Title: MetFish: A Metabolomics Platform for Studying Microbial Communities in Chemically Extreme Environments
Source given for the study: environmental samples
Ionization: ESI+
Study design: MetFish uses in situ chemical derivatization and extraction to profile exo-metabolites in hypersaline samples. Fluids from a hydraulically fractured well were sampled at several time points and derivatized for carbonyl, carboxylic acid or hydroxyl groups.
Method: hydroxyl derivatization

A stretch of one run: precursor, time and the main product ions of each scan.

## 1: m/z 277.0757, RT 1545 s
No.	Mass	Intensity
1	57.0707	31
2	134.0604	15
3	137.0601	10
4	144.0810	5
5	148.0759	5
6	156.1383	5
7	157.0764	9
8	158.0968	8
9	159.0915	11
10	165.0550	28
11	169.0763	15
12	170.0842	35
13	175.1121	5
14	185.1078	100
15	186.1108	6
16	193.1227	14
17	221.1176	82
18	222.1209	5

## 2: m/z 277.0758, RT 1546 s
No.	Mass	Intensity
1	57.0707	15
2	134.0603	7
3	137.0601	4
4	144.0810	4
5	148.0759	3
6	156.1385	5
7	157.0501	3
8	157.0766	6
9	158.0966	5
10	159.0918	9
11	165.0549	17
12	169.0763	9
13	170.0841	24
14	185.1077	100
15	186.1111	8
16	193.1227	8
17	221.1176	65
18	222.1208	4

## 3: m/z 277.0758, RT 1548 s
No.	Mass	Intensity
1	57.0708	33
2	134.0604	16
3	137.0602	11
4	143.0604	5
5	144.0812	5
6	148.0761	8
7	156.1386	5
8	157.0762	6
9	158.0969	8
10	159.0918	12
11	165.0550	32
12	169.0762	14
13	170.0842	30
14	185.1078	92
15	186.1115	7
16	193.1229	15
17	221.1177	100
18	222.1207	6

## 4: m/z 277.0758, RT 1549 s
No.	Mass	Intensity
1	57.0708	29
2	134.0603	18
3	137.0601	8
4	144.0811	4
5	148.0759	7
6	157.0502	5
7	157.0763	7
8	158.0966	8
9	159.0919	12
10	161.0965	5
11	165.0550	23
12	169.0763	14
13	170.0842	33
14	185.1078	100
15	186.1114	7
16	193.1230	10
17	221.1177	78
18	222.1209	6

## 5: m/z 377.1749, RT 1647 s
No.	Mass	Intensity
1	67.0550	38
2	91.0549	18
3	95.0499	38
4	105.0339	9
5	105.0703	24
6	119.0860	60
7	123.0445	33
8	123.0808	29
9	129.0703	21
10	131.0858	33
11	143.0857	13
12	148.0759	12
13	173.0964	14
14	180.0117	14
15	181.0192	15
16	210.0587	100
17	233.1327	10
18	302.1880	11

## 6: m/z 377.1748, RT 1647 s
No.	Mass	Intensity
1	67.0551	29
2	91.0548	10
3	95.0498	28
4	105.0704	11
5	119.0860	45
6	123.0445	23
7	123.0808	20
8	129.0701	13
9	131.0859	21
10	143.0858	11
11	148.0760	9
12	173.0965	11
13	180.0118	13
14	181.0194	18
15	210.0588	100
16	211.0627	7
17	233.1331	7
18	302.1874	10

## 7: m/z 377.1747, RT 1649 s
No.	Mass	Intensity
1	67.0550	21
2	91.0549	8
3	95.0498	20
4	105.0704	10
5	119.0859	33
6	123.0444	17
7	123.0808	16
8	129.0702	11
9	131.0858	17
10	143.0858	7
11	173.0964	10
12	180.0116	15
13	181.0195	18
14	195.0353	6
15	210.0587	100
16	211.0617	7
17	233.1325	6
18	302.1864	7

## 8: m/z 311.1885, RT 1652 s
No.	Mass	Intensity
1	57.0707	5
2	69.0706	2
3	71.0863	2
4	81.0706	1
5	83.0863	2
6	95.0864	3
7	107.0860	2
8	109.1017	5
9	113.0602	1
10	121.1015	2
11	123.0807	1
12	123.1172	3
13	148.0759	1
14	168.0210	4
15	182.0370	100
16	183.0406	5
17	197.0606	1
18	311.1889	31

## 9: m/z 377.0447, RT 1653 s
No.	Mass	Intensity
1	67.0551	10
2	91.0550	4
3	95.0498	8
4	105.0705	5
5	119.0859	16
6	123.0444	7
7	123.0808	10
8	129.0703	5
9	131.0859	7
10	148.0754	4
11	173.0963	4
12	180.0117	16
13	181.0195	16
14	195.0350	7
15	210.0587	100
16	211.0616	5
17	293.1838	3
18	302.1863	6

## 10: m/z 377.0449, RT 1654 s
No.	Mass	Intensity
1	57.0707	4
2	67.0550	9
3	91.0548	4
4	95.0499	9
5	105.0705	3
6	119.0861	16
7	123.0446	8
8	123.0810	11
9	129.0701	5
10	131.0861	5
11	148.0756	4
12	173.0969	4
13	180.0116	14
14	181.0195	16
15	195.0356	7
16	210.0588	100
17	211.0623	4
18	302.1872	5

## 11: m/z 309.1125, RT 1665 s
No.	Mass	Intensity
1	55.0551	2
2	57.0708	100
3	59.9912	8
4	88.0223	49
5	89.0426	6
6	95.0861	2
7	100.0765	9
8	109.1016	4
9	116.0534	39
10	119.0858	2
11	119.9941	14
12	128.1435	4
13	151.9660	2
14	156.1387	23
15	172.1158	21
16	173.1183	2
17	204.0880	22
18	293.1743	6

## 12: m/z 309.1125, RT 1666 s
No.	Mass	Intensity
1	55.0551	4
2	57.0708	100
3	58.0742	2
4	59.9911	8
5	88.0222	54
6	89.0426	5
7	95.0860	2
8	100.0764	8
9	109.1021	5
10	116.0533	32
11	119.9941	17
12	123.1172	2
13	128.1436	4
14	151.9658	2
15	156.1385	22
16	172.1158	20
17	204.0880	15
18	293.1748	6

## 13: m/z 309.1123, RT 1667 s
No.	Mass	Intensity
1	55.0552	3
2	57.0708	100
3	58.0741	3
4	59.9910	7
5	88.0223	49
6	89.0428	5
7	100.0763	8
8	109.1017	4
9	116.0534	27
10	119.0859	1
11	119.9941	16
12	151.9662	3
13	156.1387	26
14	157.1422	2
15	172.1159	15
16	179.9605	3
17	204.0879	14
18	293.1754	6

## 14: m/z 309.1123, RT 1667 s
No.	Mass	Intensity
1	55.0552	2
2	57.0707	100
3	58.0741	2
4	59.9910	5
5	88.0222	54
6	89.0426	4
7	100.0762	9
8	109.1015	4
9	116.0533	25
10	119.9942	18
11	128.1436	2
12	151.9658	2
13	156.1386	28
14	157.1423	2
15	172.1156	16
16	179.9613	2
17	204.0878	12
18	293.1752	7

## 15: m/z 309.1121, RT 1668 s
No.	Mass	Intensity
1	55.0551	2
2	57.0708	100
3	59.9911	5
4	69.0708	1
5	88.0223	56
6	89.0429	4
7	100.0763	10
8	109.1018	4
9	116.0533	22
10	119.0857	2
11	119.9942	17
12	151.9662	2
13	156.1386	31
14	157.1414	2
15	172.1158	13
16	179.9609	3
17	204.0881	11
18	293.1761	6

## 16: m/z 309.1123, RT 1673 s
No.	Mass	Intensity
1	57.0708	100
2	58.0742	2
3	59.9912	3
4	88.0223	53
5	100.0766	8
6	116.0534	12
7	119.9942	17
8	151.9660	3
9	156.1386	26
10	172.1160	11
11	179.9606	2
12	204.0875	4
13	293.1765	1

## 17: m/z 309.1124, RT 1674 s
No.	Mass	Intensity
1	57.0707	100
2	58.0741	3
3	59.9911	2
4	88.0222	58
5	89.0426	1
6	100.0764	10
7	116.0533	12
8	119.9941	20
9	151.9658	1
10	156.1385	30
11	172.1159	11
12	179.9608	3
13	204.0875	6
14	293.1762	2

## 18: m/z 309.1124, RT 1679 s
No.	Mass	Intensity
1	57.0708	100
2	58.0740	3
3	59.9911	4
4	88.0223	56
5	95.0861	1
6	100.0763	9
7	116.0534	13
8	119.9940	19
9	151.9659	2
10	156.1385	27
11	157.1416	1
12	172.1160	8
13	179.9613	1
14	204.0877	5
15	293.1753	2

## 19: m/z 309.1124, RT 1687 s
No.	Mass	Intensity
1	57.0708	100
2	58.0742	2
3	59.9911	4
4	88.0222	47
5	89.0427	1
6	95.0862	1
7	100.0763	9
8	109.1017	3
9	116.0533	17
10	119.0860	1
11	119.9940	19
12	123.1176	2
13	151.9657	3
14	156.1387	30
15	157.1420	1
16	172.1159	11
17	204.0879	8
18	293.1747	3

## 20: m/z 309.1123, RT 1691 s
No.	Mass	Intensity
1	57.0707	100
2	58.0742	3
3	59.9910	4
4	88.0222	56
5	89.0427	2
6	95.0862	2
7	100.0764	9
8	109.1014	3
9	116.0533	20
10	119.0860	2
11	119.9941	17
12	123.1172	2
13	151.9660	2
14	156.1386	28
15	172.1157	11
16	179.9611	2
17	204.0882	9
18	293.1752	3

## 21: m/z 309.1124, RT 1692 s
No.	Mass	Intensity
1	55.0551	2
2	57.0707	100
3	58.0741	2
4	59.9911	4
5	88.0222	57
6	89.0427	3
7	100.0763	11
8	109.1016	5
9	116.0534	17
10	119.0862	2
11	119.9941	18
12	128.1439	2
13	151.9660	2
14	156.1386	27
15	172.1158	11
16	179.9615	2
17	204.0879	9
18	293.1750	3

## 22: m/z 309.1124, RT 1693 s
No.	Mass	Intensity
1	57.0708	100
2	58.0741	3
3	59.9911	4
4	69.0709	2
5	88.0222	53
6	89.0428	2
7	95.0861	2
8	100.0764	9
9	109.1018	4
10	116.0533	19
11	119.9941	19
12	121.1016	1
13	123.1175	2
14	149.1331	1
15	151.9663	3
16	156.1386	30
17	172.1156	11
18	204.0879	8

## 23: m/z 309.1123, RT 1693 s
No.	Mass	Intensity
1	55.0551	2
2	57.0708	100
3	58.0741	4
4	59.9911	4
5	69.0707	2
6	88.0222	59
7	89.0428	3
8	95.0862	3
9	100.0763	10
10	109.1018	5
11	116.0533	20
12	119.9941	17
13	123.1173	3
14	156.1386	28
15	157.1421	2
16	172.1158	9
17	204.0882	8
18	293.1758	3

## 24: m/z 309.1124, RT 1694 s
No.	Mass	Intensity
1	55.0551	1
2	57.0708	100
3	58.0741	1
4	59.9912	3
5	69.0709	1
6	88.0222	51
7	89.0426	3
8	95.0862	2
9	100.0764	9
10	109.1017	6
11	116.0533	17
12	119.0859	1
13	119.9941	18
14	123.1170	1
15	151.9660	2
16	156.1387	26
17	172.1157	10
18	204.0878	7

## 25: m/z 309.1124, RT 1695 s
No.	Mass	Intensity
1	57.0708	100
2	58.0741	3
3	59.9911	5
4	69.0707	2
5	81.0706	2
6	88.0222	51
7	89.0426	2
8	95.0860	3
9	100.0763	9
10	109.1017	5
11	116.0533	18
12	119.9941	16
13	123.1173	3
14	137.0963	3
15	151.9657	3
16	156.1386	26
17	172.1159	11
18	204.0881	8

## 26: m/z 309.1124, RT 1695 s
No.	Mass	Intensity
1	57.0708	100
2	58.0740	3
3	59.9912	4
4	69.0707	2
5	83.0862	2
6	88.0223	54
7	89.0426	2
8	95.0862	2
9	100.0764	9
10	109.1018	5
11	116.0534	17
12	119.9941	18
13	123.1172	3
14	156.1386	27
15	172.1159	11
16	179.9615	2
17	204.0882	8
18	293.1760	2

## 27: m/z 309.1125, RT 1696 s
No.	Mass	Intensity
1	57.0708	100
2	58.0742	3
3	59.9910	6
4	83.0862	3
5	88.0223	45
6	95.0862	3
7	100.0763	9
8	109.1018	5
9	116.0534	17
10	119.9941	16
11	121.1019	2
12	123.1176	2
13	151.9659	2
14	156.1387	25
15	157.1419	2
16	172.1158	11
17	204.0882	8
18	293.1743	3

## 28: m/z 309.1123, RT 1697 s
No.	Mass	Intensity
1	57.0708	100
2	58.0740	2
3	59.9910	2
4	88.0222	57
5	89.0423	3
6	95.0860	4
7	100.0764	10
8	109.1017	4
9	116.0533	20
10	119.0857	2
11	119.9942	17
12	123.1170	3
13	151.9662	1
14	156.1387	30
15	157.1419	2
16	172.1158	14
17	204.0882	9
18	293.1742	4

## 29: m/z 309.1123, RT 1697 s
No.	Mass	Intensity
1	57.0707	100
2	58.0741	2
3	59.9911	4
4	69.0707	2
5	88.0223	54
6	95.0861	4
7	100.0763	11
8	109.1016	6
9	116.0533	17
10	119.0858	2
11	119.9940	22
12	121.1018	2
13	123.1170	2
14	148.0763	2
15	156.1385	30
16	157.1420	2
17	172.1159	12
18	204.0880	9

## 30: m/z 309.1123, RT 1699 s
No.	Mass	Intensity
1	57.0707	100
2	58.0740	3
3	59.9910	4
4	69.0707	3
5	88.0222	50
6	89.0424	3
7	95.0861	3
8	100.0762	9
9	109.1016	6
10	116.0533	18
11	119.9940	18
12	121.1014	2
13	123.1169	5
14	137.0965	2
15	151.9658	3
16	156.1386	27
17	172.1157	11
18	204.0876	9
